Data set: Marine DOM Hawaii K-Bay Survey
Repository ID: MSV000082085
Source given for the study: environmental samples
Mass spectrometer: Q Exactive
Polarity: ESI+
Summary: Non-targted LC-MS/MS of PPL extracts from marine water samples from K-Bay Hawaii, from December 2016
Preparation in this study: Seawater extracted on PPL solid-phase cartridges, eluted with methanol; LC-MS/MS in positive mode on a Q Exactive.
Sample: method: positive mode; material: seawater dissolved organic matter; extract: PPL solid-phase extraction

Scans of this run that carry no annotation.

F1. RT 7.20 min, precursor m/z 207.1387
84.9598/1.00
102.9703/0.20
120.9808/0.07
125.9862/0.17
143.9968/0.39
149.0599/0.05
162.0075/0.04
184.9695/0.04
207.1387/0.05

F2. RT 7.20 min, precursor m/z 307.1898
107.0854/0.24
109.0648/0.27
119.0857/0.26
121.1010/0.26
145.1009/0.32
151.0753/0.88
189.1267/0.32
207.1371/0.29
231.1377/0.42
249.1478/0.28
271.1692/0.28
289.1424/0.25
289.1786/0.40
307.1887/1.00

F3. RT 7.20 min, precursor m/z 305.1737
95.0855/0.19
107.0855/0.21
109.0646/0.17
145.1010/0.26
157.1011/0.18
159.1171/0.24
173.1322/0.16
185.1327/0.17
199.1117/0.16
199.1485/0.15
241.1582/0.17
259.1687/0.25
287.1633/0.39
305.1729/1.00

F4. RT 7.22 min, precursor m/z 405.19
107.0857/0.19
109.0648/0.12
119.0856/0.14
135.0805/0.13
157.1012/0.12
159.1173/0.13
161.0963/0.13
187.1119/0.12
325.1806/0.14
371.1858/0.17
387.1799/0.15
389.1570/0.13
389.1967/0.18
405.1874/1.00

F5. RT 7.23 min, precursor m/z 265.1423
81.0701/0.14
87.0442/0.28
105.0700/0.14
107.0856/0.13
119.0854/0.15
121.1009/0.11
159.1169/0.21
175.0016/0.08
201.1271/0.17
219.1383/0.19
229.1225/0.14
247.1319/0.23
249.1484/0.17
265.1414/1.00

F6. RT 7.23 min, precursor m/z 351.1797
95.0855/0.38
109.1011/0.49
119.0857/0.44
210.9252/0.50
245.1533/0.39
271.1684/0.40
287.1641/0.48
315.1582/0.38
317.1377/0.39
317.1746/0.57
333.1693/0.65
335.1539/0.66
335.1801/0.68
351.1769/1.00

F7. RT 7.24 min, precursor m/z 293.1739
81.0700/0.56
109.0649/0.32
121.1013/0.28
123.0807/0.28
133.1011/0.30
145.1012/0.24
159.1169/0.31
171.1167/0.23
231.1380/0.34
247.1337/0.23
259.1331/0.26
275.1640/0.46
277.1429/0.39
293.1732/1.00

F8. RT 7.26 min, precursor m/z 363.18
119.0854/0.18
121.1013/0.18
171.1170/0.20
257.1537/0.18
283.1689/0.19
299.1635/0.25
301.1790/0.21
317.1747/0.21
327.1583/0.18
329.1746/0.24
345.1690/0.34
347.1511/0.18
347.1839/0.19
363.1785/1.00

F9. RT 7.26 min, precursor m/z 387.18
95.0854/0.11
107.0856/0.05
109.0648/0.05
109.1011/0.05
119.0855/0.10
123.0805/0.08
131.0858/0.05
159.1172/0.05
161.0962/0.05
171.1165/0.05
197.1322/0.10
347.1841/0.15
369.1668/0.10
387.1778/1.00

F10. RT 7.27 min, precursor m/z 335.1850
95.0856/0.17
107.0854/0.16
121.1012/0.16
135.0806/0.20
171.1170/0.17
185.1326/0.15
187.1113/0.15
271.1686/0.19
301.1422/0.19
317.1742/0.38
318.1757/0.16
319.1536/0.27
319.1913/0.16
335.1833/1.00

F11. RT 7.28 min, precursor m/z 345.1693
81.0702/0.10
95.0856/0.07
105.0705/0.05
107.0855/0.09
119.0855/0.04
145.1013/0.04
157.1020/0.04
159.0807/0.08
239.1421/0.08
285.1506/0.05
299.1639/0.16
327.1588/0.15
327.1973/0.09
345.1680/1.00

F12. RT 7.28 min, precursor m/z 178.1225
91.0543/0.16
119.0492/0.51
120.0525/0.05
133.1012/0.02
178.1227/1.00

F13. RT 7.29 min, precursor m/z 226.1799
81.0701/0.27
83.0857/0.25
90.9767/0.19
93.0700/0.14
95.0856/0.27
97.1013/0.18
107.0856/0.21
121.1013/0.20
163.1483/0.35
180.1748/0.74
181.1588/0.10
181.1780/0.13
198.1854/0.10
226.1804/1.00

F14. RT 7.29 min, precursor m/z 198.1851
83.0858/0.05
97.0077/0.13
100.0759/0.08
106.9920/0.44
125.0026/1.00
158.0030/0.56
163.1481/0.04
174.9855/0.07
176.0135/0.30
198.1852/0.04

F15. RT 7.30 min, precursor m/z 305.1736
109.0648/0.48
133.1010/0.18
145.1011/0.18
151.0756/0.30
159.1167/0.27
171.1170/0.17
185.1322/0.20
219.1749/0.40
241.1591/0.22
245.1540/0.28
259.1690/0.29
269.1538/0.21
287.1637/0.52
305.1733/1.00

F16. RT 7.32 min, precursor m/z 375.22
95.0856/0.14
119.0855/0.14
123.0802/0.15
133.1010/0.13
145.1013/0.13
232.1700/0.13
311.1634/0.08
313.1779/0.12
329.1731/0.14
339.1595/0.13
357.1686/0.16
357.2064/0.13
358.1671/0.14
375.2158/1.00

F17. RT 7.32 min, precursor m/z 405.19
95.0854/0.15
109.1012/0.14
119.0857/0.23
121.1011/0.14
131.0852/0.16
145.1017/0.20
159.1168/0.15
341.1749/0.17
343.1908/0.21
371.1850/0.19
387.1793/0.22
389.1567/0.15
389.1966/0.18
405.1859/1.00

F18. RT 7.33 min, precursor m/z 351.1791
95.0857/0.37
119.0857/0.44
157.1012/0.36
245.1541/0.36
271.1692/0.39
287.1640/0.53
289.1795/0.49
305.1748/0.42
315.1591/0.40
317.1744/0.56
333.1694/0.49
335.1513/0.59
335.1856/0.53
351.1793/1.00

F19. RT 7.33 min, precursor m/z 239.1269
83.0857/0.14
93.0699/0.12
105.0336/1.00
107.0855/0.24
109.1010/0.11
133.1014/0.19
135.1171/0.16
161.0967/0.21
163.0755/0.79
166.0857/0.17
179.1066/0.52
181.0858/0.12
221.1158/0.11
239.1269/0.20

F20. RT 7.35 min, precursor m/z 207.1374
84.9599/1.00
102.9703/0.18
120.9809/0.07
125.9863/0.17
143.9969/0.38
149.0599/0.05
184.9692/0.05

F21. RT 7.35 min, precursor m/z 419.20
95.0492/0.22
95.0861/0.15
107.0855/0.12
109.0647/0.13
119.0856/0.22
135.0806/0.20
157.1013/0.21
159.1171/0.23
171.1170/0.24
177.0907/0.12
225.1275/0.22
241.1221/0.13
401.1955/0.29
419.2050/1.00

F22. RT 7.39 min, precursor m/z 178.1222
91.0543/0.15
119.0491/0.47
120.0525/0.05
133.1009/0.02
178.1226/1.00

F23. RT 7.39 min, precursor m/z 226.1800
81.0701/0.27
83.0857/0.25
93.0699/0.11
95.0856/0.24
97.1012/0.16
107.0855/0.20
121.1012/0.17
163.1482/0.36
180.1747/0.73
181.1587/0.11
181.1779/0.13
198.1852/0.09
208.1696/0.09
226.1803/1.00

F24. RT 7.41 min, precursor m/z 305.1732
107.0855/0.14
109.0648/0.23
119.0853/0.14
157.1014/0.15
159.1172/0.17
201.1270/0.22
229.1217/0.19
241.1583/0.15
245.1530/0.18
247.1325/0.18
259.1686/0.20
269.1541/0.15
287.1636/0.38
305.1736/1.00

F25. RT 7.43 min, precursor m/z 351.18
95.0856/0.38
107.0857/0.34
119.0856/0.35
145.1008/0.33
159.1169/0.33
173.1328/0.31
287.1632/0.36
299.1630/0.31
305.1736/0.33
317.1744/0.48
333.1691/0.50
335.1486/0.35
335.1846/0.33
351.1771/1.00

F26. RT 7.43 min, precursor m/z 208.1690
81.0701/0.05
84.9598/1.00
102.9702/0.22
120.9809/0.07
125.9863/0.17
143.9968/0.40
149.0598/0.06
150.0661/0.05

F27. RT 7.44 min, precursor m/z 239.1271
83.0857/0.62
95.0856/0.25
105.0335/0.94
107.0857/0.47
109.1012/0.39
111.0805/0.38
125.0962/0.39
133.1011/0.24
153.0914/0.30
163.0756/1.00
179.1070/0.36
181.0866/0.33
197.1168/0.39
239.1268/0.58

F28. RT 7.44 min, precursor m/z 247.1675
124.0869/1.00
125.0905/0.07
192.1378/0.05
230.0824/0.04

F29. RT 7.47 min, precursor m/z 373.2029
81.0700/0.03
93.0702/0.03
107.0853/0.03
109.0648/0.03
109.1011/0.06
133.1013/0.03
157.1015/0.03
159.1174/0.05
171.1172/0.03
333.1692/0.07
355.1516/0.05
355.1908/0.06
356.1887/0.03
373.1995/1.00

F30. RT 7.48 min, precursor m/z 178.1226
91.0543/0.14
119.0492/0.44
120.0524/0.04
121.0648/0.03
133.1013/0.02
136.1123/0.03
178.1226/1.00

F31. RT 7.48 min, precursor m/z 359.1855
87.0443/0.04
93.0698/0.04
95.0855/0.05
105.0703/0.04
107.0857/0.04
119.0857/0.07
143.0857/0.04
253.1220/0.04
256.2262/0.04
313.1798/0.08
319.1521/0.08
341.1742/0.07
342.1748/0.04
359.1833/1.00

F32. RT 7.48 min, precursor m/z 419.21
79.0546/0.12
81.0700/0.20
109.0648/0.21
109.1013/0.23
119.0857/0.12
121.1011/0.21
123.0804/0.20
133.1014/0.20
147.1167/0.12
149.0967/0.12
157.1009/0.21
385.1635/0.20
401.1980/0.19
419.2057/1.00

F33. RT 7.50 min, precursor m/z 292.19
79.0545/0.17
81.0701/0.91
107.0856/0.41
109.0648/0.51
119.0853/0.11
121.1009/0.11
135.0806/0.15
153.0910/0.17
184.1331/0.22
187.1112/0.12
251.1252/0.16
275.1281/0.11
275.1632/0.18
292.1902/1.00

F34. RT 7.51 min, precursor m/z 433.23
81.0700/0.24
109.0647/0.12
119.0855/0.23
121.1015/0.12
133.1015/0.14
145.1013/0.13
157.1009/0.13
161.0956/0.13
165.0909/0.21
215.1067/0.13
371.1837/0.23
399.1796/0.12
417.1915/0.13
433.2250/1.00

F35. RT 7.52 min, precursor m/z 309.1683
95.0856/0.26
99.0442/0.12
107.0857/0.22
121.1011/0.21
133.1015/0.26
171.1169/0.22
203.1426/0.12
245.1539/0.24
273.1469/0.12
275.1643/0.18
291.1581/0.26
293.1382/0.22
293.1747/0.28
309.1673/1.00

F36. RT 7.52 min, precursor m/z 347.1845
93.0697/0.13
107.0856/0.11
109.1013/0.15
119.0855/0.13
145.1011/0.11
157.1013/0.12
159.1168/0.10
173.1174/0.21
283.1691/0.22
287.1637/0.14
301.1793/0.19
329.1744/0.35
331.1540/0.11
347.1836/1.00

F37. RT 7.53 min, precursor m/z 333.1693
81.0701/0.18
95.0857/0.19
107.0856/0.31
119.0854/0.20
121.1011/0.19
171.1167/0.17
173.1322/0.19
185.1320/0.25
269.1533/0.24
271.1689/0.18
287.1635/0.24
315.1582/0.33
315.1959/0.23
333.1674/1.00

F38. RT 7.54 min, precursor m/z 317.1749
81.0701/0.17
95.0855/0.16
109.0649/0.18
133.1012/0.15
145.1015/0.10
201.1272/0.09
211.1481/0.21
239.1433/0.09
257.1537/0.14
271.1680/0.21
277.1413/0.09
299.1294/0.12
299.1641/0.33
317.1736/1.00

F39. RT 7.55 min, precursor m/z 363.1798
90.9766/0.24
107.0854/0.20
133.1012/0.17
171.1167/0.17
187.1118/0.17
229.1221/0.19
283.1683/0.19
299.1628/0.19
301.1793/0.23
317.1747/0.21
329.1734/0.25
345.1699/0.36
347.1856/0.38
363.1782/1.00

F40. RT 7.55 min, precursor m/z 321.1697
107.0857/0.11
109.1012/0.12
145.1013/0.12
147.1169/0.11
159.1173/0.14
173.1327/0.14
257.1544/0.19
261.1490/0.12
275.1637/0.22
285.1476/0.13
303.1587/0.22
303.1953/0.11
305.1745/0.24
321.1684/1.00

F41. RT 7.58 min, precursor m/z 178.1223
91.0543/0.16
119.0492/0.48
120.0525/0.06
133.1013/0.03
178.1227/1.00

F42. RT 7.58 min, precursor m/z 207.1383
84.9598/1.00
102.9703/0.20
120.9809/0.06
125.9862/0.16
143.9968/0.35
149.0599/0.05
162.0075/0.04

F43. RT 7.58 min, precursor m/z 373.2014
81.0700/0.10
107.0857/0.05
109.0652/0.06
121.1018/0.09
133.1013/0.05
145.1014/0.05
171.1171/0.05
309.1845/0.05
333.1310/0.05
333.1680/0.10
355.1904/0.10
356.1904/0.06
357.1697/0.05
373.1999/1.00

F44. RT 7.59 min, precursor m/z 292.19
79.0543/0.13
81.0701/0.77
82.0733/0.06
107.0856/0.37
109.0649/0.42
135.0804/0.10
152.1070/0.07
153.0909/0.11
184.1334/0.21
185.1359/0.05
247.1682/0.05
248.2020/0.07
275.1637/0.08
292.1902/1.00

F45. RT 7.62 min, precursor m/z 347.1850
93.0699/0.12
109.1011/0.11
119.0857/0.16
157.1011/0.12
159.1172/0.11
173.1325/0.12
269.1527/0.14
283.1682/0.18
301.1791/0.23
313.1790/0.11
329.1748/0.21
330.1738/0.11
331.1531/0.11
347.1837/1.00

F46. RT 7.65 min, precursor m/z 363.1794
121.1014/0.20
133.1014/0.20
145.1013/0.19
283.1686/0.23
299.1635/0.26
301.1418/0.18
301.1791/0.25
317.1746/0.26
327.1590/0.27
329.1746/0.26
345.1696/0.35
347.1475/0.19
347.1857/0.30
363.1781/1.00

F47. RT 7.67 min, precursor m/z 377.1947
107.0856/0.17
109.1011/0.15
121.1011/0.19
147.1172/0.17
157.1013/0.15
171.1169/0.20
315.1582/0.24
341.1746/0.16
343.1538/0.28
343.1912/0.16
359.1854/0.23
361.1645/0.32
361.2032/0.13
377.1942/1.00

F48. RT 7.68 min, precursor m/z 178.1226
91.0543/0.15
119.0492/0.46
120.0526/0.04
133.1013/0.04
161.0962/0.02
178.1227/1.00

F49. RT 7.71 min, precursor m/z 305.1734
81.0701/0.19
95.0854/0.23
107.0855/0.23
119.0858/0.20
133.1013/0.23
157.1013/0.28
159.1170/0.21
161.0963/0.22
187.1113/0.20
241.1581/0.25
259.1686/0.24
287.1637/0.49
289.1418/0.20
305.1726/1.00

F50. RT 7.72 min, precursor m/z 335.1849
95.0854/0.27
107.0855/0.37
109.1012/0.26
159.1171/0.32
173.1324/0.29
189.1270/0.24
201.1271/0.24
243.1373/0.22
257.1533/0.31
271.1700/0.40
289.1805/0.26
317.1742/0.39
319.1543/0.33
335.1834/1.00

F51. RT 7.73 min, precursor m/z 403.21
95.0491/0.08
109.0646/0.11
109.1015/0.09
121.1010/0.19
133.1013/0.09
135.0804/0.08
171.1167/0.09
269.1533/0.08
341.1745/0.10
357.1681/0.11
385.1607/0.11
385.2026/0.19
387.1779/0.17
403.2155/1.00

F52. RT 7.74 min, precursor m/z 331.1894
95.0854/0.13
107.0854/0.12
119.0854/0.16
121.1011/0.13
133.1009/0.14
145.1009/0.18
171.1162/0.13
271.1691/0.15
285.1851/0.15
295.1682/0.13
313.1426/0.12
313.1792/0.24
314.1794/0.14
331.1891/1.00

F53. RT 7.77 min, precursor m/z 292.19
79.0545/0.14
81.0701/0.89
82.0734/0.07
107.0856/0.45
109.0648/0.38
124.1122/0.06
135.0806/0.12
152.1068/0.09
153.0910/0.17
184.1333/0.26
232.1693/0.06
252.1572/0.09
275.1633/0.07
292.1901/1.00

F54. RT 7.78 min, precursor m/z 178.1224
91.0543/0.15
119.0492/0.49
120.0525/0.05
133.1012/0.02
178.1227/1.00

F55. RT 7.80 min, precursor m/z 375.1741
95.0858/0.16
107.0855/0.18
109.0650/0.14
145.1012/0.10
149.0961/0.10
159.1170/0.10
169.1009/0.09
313.1779/0.15
329.1742/0.10
335.1835/0.09
357.1696/0.19
357.2065/0.17
359.1863/0.16
375.1777/1.00

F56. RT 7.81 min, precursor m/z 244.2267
100.0757/0.72
101.0790/0.05
226.2166/0.06
244.2270/1.00

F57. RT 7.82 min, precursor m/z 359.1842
95.0855/0.06
107.0855/0.05
133.1006/0.10
135.0798/0.05
145.1013/0.06
171.1175/0.06
175.1118/0.04
183.1171/0.04
313.1796/0.07
314.1799/0.05
319.1520/0.05
341.1755/0.14
342.1746/0.05
359.1826/1.00

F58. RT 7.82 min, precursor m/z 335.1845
95.0854/0.26
107.0855/0.34
109.1012/0.26
119.0855/0.34
121.1012/0.26
137.0963/0.38
161.0957/0.29
171.1169/0.32
271.1685/0.35
289.1790/0.27
301.1791/0.31
317.1743/0.54
319.1539/0.38
335.1834/1.00

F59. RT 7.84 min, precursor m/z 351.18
97.0649/0.38
109.0650/0.53
121.0648/1.00
123.0807/0.22
145.1013/0.26
147.0807/0.21
157.1014/0.24
161.0961/0.24
287.1629/0.23
289.1798/0.29
317.1748/0.29
333.1687/0.25
335.1852/0.40
351.1781/0.38

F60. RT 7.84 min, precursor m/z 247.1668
93.0574/0.10
124.0869/1.00
125.0909/0.07
150.0912/0.05
218.9542/0.23
247.1690/0.07

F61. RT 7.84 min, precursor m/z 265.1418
87.0439/0.21
93.0699/0.12
109.1010/0.19
121.1012/0.08
133.1010/0.13
159.1172/0.22
187.1116/0.13
205.1219/0.08
219.1385/0.14
229.1206/0.10
247.1324/0.48
247.1690/0.14
248.1356/0.18
265.1411/1.00

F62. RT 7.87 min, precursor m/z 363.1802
90.9766/0.34
107.0855/0.27
133.1012/0.23
149.0233/0.31
158.9641/0.28
271.1690/0.27
283.1698/0.30
299.1647/0.31
301.1789/0.37
317.1740/0.25
329.1745/0.49
345.1692/0.47
347.1853/0.38
363.1783/1.00

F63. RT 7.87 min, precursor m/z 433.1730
81.0699/0.86
95.0492/0.40
95.0855/0.71
97.0648/0.91
109.0648/1.00
109.1011/0.73
119.0854/0.40
121.0649/0.72
123.0802/0.67
125.0959/0.44
157.1010/0.82
161.0963/0.42
373.2021/0.69
433.1747/1.00

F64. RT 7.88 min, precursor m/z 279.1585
80.9480/0.33
93.0700/0.12
95.0854/0.13
105.0698/0.22
107.0855/0.25
109.0653/0.20
133.1011/0.23
145.1014/0.13
149.0232/0.35
173.1326/0.13
219.1382/0.25
233.1543/0.41
261.1492/0.51
279.1571/1.00

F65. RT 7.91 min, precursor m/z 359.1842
85.0285/0.07
93.0702/0.08
95.0856/0.07
105.0701/0.07
107.0856/0.20
109.1012/0.08
123.0805/0.07
135.0805/0.08
145.1019/0.14
201.1292/0.07
319.1528/0.13
341.1738/0.17
341.2108/0.07
359.1833/1.00

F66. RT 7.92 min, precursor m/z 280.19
83.0492/0.05
95.0854/0.05
109.1013/0.05
119.0855/0.09
123.0806/0.09
133.1008/0.05
147.1170/0.05
159.1168/0.04
161.0962/0.05
189.0910/0.04
217.1219/0.05
235.1326/0.05
263.1644/0.14
280.1879/1.00

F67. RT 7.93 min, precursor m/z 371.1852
95.0856/0.05
107.0855/0.12
109.0651/0.10
109.1010/0.05
119.0852/0.05
121.1009/0.05
131.0856/0.12
135.0796/0.05
145.1013/0.05
149.0964/0.06
331.1500/0.10
331.1851/0.08
353.1734/0.05
371.1840/1.00

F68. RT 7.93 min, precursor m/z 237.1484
93.0698/0.11
107.0852/0.20
109.1013/0.21
125.0598/0.11
133.1013/0.27
135.0805/0.11
137.0957/0.11
173.1326/0.12
179.1062/0.21
191.1064/0.11
191.1432/0.13
213.9227/0.21
219.1376/0.38
237.1478/1.00

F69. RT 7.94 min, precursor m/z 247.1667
124.0870/1.00
125.0905/0.07
229.0749/0.07
247.1664/0.04

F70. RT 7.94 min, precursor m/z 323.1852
81.0702/0.21
87.0440/0.48
95.0857/0.29
105.0700/0.25
107.0855/0.25
119.0856/0.27
121.1014/0.22
245.1535/0.22
289.1799/0.23
305.1748/0.29
306.1757/0.18
307.1536/0.26
307.1902/0.22
323.1833/1.00

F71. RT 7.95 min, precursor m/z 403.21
81.0702/0.57
95.0852/0.36
105.0701/0.36
109.0649/0.44
121.1012/0.38
123.0808/0.36
133.1011/0.44
173.0958/0.38
325.1808/0.39
339.1958/0.56
369.1694/0.42
385.1590/0.50
385.2010/0.89
387.1801/1.00

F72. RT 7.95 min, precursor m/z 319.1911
93.0700/0.30
95.0857/0.33
105.0700/0.35
119.0857/0.35
121.1010/0.33
133.1013/0.35
171.1172/0.39
173.1328/0.30
227.1436/0.29
257.1534/0.28
273.1844/0.40
301.1790/0.62
303.1590/0.40
319.1941/1.00

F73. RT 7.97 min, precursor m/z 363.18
90.9767/0.30
95.0854/0.27
133.1013/0.20
149.0233/0.30
157.1016/0.21
197.1326/0.22
271.1686/0.24
299.1634/0.31
301.1786/0.33
303.1573/0.22
329.1746/0.40
345.1707/0.40
347.1862/0.42
363.1771/1.00

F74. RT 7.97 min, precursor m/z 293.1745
81.0701/0.17
105.0699/0.31
119.0855/0.19
133.1013/0.18
145.1011/0.31
161.0955/0.17
187.1122/0.19
205.1219/0.20
231.1380/0.16
247.1694/0.31
249.2052/0.16
275.1634/0.41
277.1433/0.38
293.1731/1.00

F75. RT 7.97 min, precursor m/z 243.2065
88.1122/0.26
96.0807/0.08
100.0758/0.12
155.1179/1.00
156.1211/0.09
225.1978/0.12
226.1797/0.07
243.2069/0.80

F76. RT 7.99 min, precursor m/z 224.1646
93.0700/0.12
95.0856/0.06
107.0853/0.05
121.0647/0.07
121.1010/0.05
125.0710/0.06
152.1070/0.04
164.1070/0.21
165.0544/0.11
165.1106/0.05
206.1540/0.70
207.1375/0.06
207.1571/0.12
224.1645/1.00

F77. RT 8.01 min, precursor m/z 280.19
95.0856/0.03
107.0855/0.03
109.1010/0.03
119.0855/0.03
121.1009/0.05
133.1011/0.05
157.1225/0.16
179.1061/0.03
203.1058/0.08
234.9627/0.04
245.1528/0.07
263.1283/0.05
263.1640/0.09
280.1878/1.00

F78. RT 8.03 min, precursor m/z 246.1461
124.0869/1.00
246.1467/0.16

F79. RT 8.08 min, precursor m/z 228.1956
81.0701/0.54
83.0856/0.39
93.0699/0.21
95.0856/1.00
97.1014/0.26
109.1012/0.78
119.0858/0.18
133.1011/0.27
147.1168/0.12
163.9407/0.17
175.1481/0.74
176.1515/0.13
193.1587/0.31
212.0652/0.30

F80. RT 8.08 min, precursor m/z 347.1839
121.1013/0.10
123.0806/0.06
135.0806/0.11
157.1015/0.06
171.1162/0.11
187.1116/0.10
269.1536/0.11
283.1683/0.13
287.1628/0.10
301.1784/0.12
302.1814/0.10
329.1742/0.25
331.1905/0.11
347.1834/1.00

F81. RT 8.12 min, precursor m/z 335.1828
95.0856/0.22
107.0855/0.29
109.1011/0.31
119.0855/0.23
121.1012/0.22
133.1012/0.27
149.0959/0.23
157.1011/0.22
173.0962/0.21
271.1680/0.22
301.1786/0.24
317.1741/0.37
317.2115/0.25
335.1838/1.00

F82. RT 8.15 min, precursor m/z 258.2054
81.0700/0.12
83.0857/0.07
95.0855/0.19
97.1011/0.12
107.0854/0.07
121.1011/0.12
135.1166/0.06
138.1276/0.07
177.1638/0.12
194.1902/0.29
212.2002/0.06
240.1957/1.00
240.2680/0.14
241.1990/0.24

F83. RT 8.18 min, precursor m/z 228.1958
81.0701/0.42
83.0857/0.44
93.0698/0.12
95.0855/1.00
97.1011/0.28
109.1012/0.62
119.0856/0.21
133.1011/0.24
147.1167/0.14
175.1481/0.68
176.1518/0.14
193.1588/0.30
212.0660/0.15
228.1958/0.11

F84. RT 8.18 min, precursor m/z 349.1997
107.0856/0.30
109.0646/0.27
119.0853/0.23
133.1013/0.35
145.1012/0.22
159.1171/0.21
173.1328/0.20
175.1120/0.31
285.1846/0.26
287.1638/0.34
313.1793/0.36
331.1907/0.35
333.1697/0.42
349.1996/1.00

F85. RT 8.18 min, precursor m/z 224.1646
93.0699/0.19
107.0856/0.08
109.1011/0.08
121.0647/0.09
125.0703/0.12
138.0916/0.10
155.9747/0.12
160.9870/0.07
164.1068/0.22
165.0547/0.15
180.1747/0.25
206.1540/0.68
207.1574/0.15
224.1644/1.00

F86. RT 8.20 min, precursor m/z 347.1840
95.0856/0.14
119.0853/0.09
121.1018/0.12
149.0956/0.09
171.1172/0.15
173.1319/0.18
183.1172/0.14
283.1694/0.15
287.1639/0.14
301.1795/0.16
311.1633/0.17
329.1743/0.39
330.1746/0.13
347.1839/1.00

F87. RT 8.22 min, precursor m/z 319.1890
107.0855/0.21
109.1013/0.23
119.0855/0.26
121.1011/0.32
145.1009/0.33
157.1010/0.28
159.1170/0.25
185.1314/0.19
243.1364/0.21
273.1846/0.25
301.1457/0.16
301.1790/0.59
301.2112/0.15
319.1913/1.00

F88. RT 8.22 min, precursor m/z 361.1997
95.0856/0.09
107.0854/0.10
110.0362/0.09
119.0854/0.18
121.1012/0.16
137.0596/0.18
161.0961/0.11
171.1182/0.13
297.1857/0.16
299.1628/0.09
327.1595/0.16
343.1899/0.22
345.1705/0.09
361.1996/1.00

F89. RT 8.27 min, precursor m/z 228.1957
81.0701/0.45
83.0858/0.42
93.0698/0.13
95.0856/1.00
97.1013/0.30
109.1013/0.63
119.0856/0.19
133.1012/0.25
147.1168/0.13
163.9401/0.12
175.1482/0.65
176.1518/0.14
193.1587/0.27
212.0655/0.25

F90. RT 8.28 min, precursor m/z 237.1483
83.0493/0.25
83.0857/0.24
107.0856/0.26
109.0647/0.20
109.1012/0.24
133.1011/0.19
137.0963/0.23
159.1169/0.21
177.1271/0.26
179.1060/0.34
191.1430/0.19
195.1390/0.32
219.1377/0.33
237.1476/1.00

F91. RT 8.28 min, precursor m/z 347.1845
80.9479/0.07
81.0700/0.13
93.0701/0.11
107.0856/0.12
109.1014/0.11
119.0848/0.11
133.1004/0.11
145.1016/0.11
157.1013/0.07
271.1331/0.06
283.1693/0.12
301.1788/0.15
329.1740/0.26
347.1842/1.00
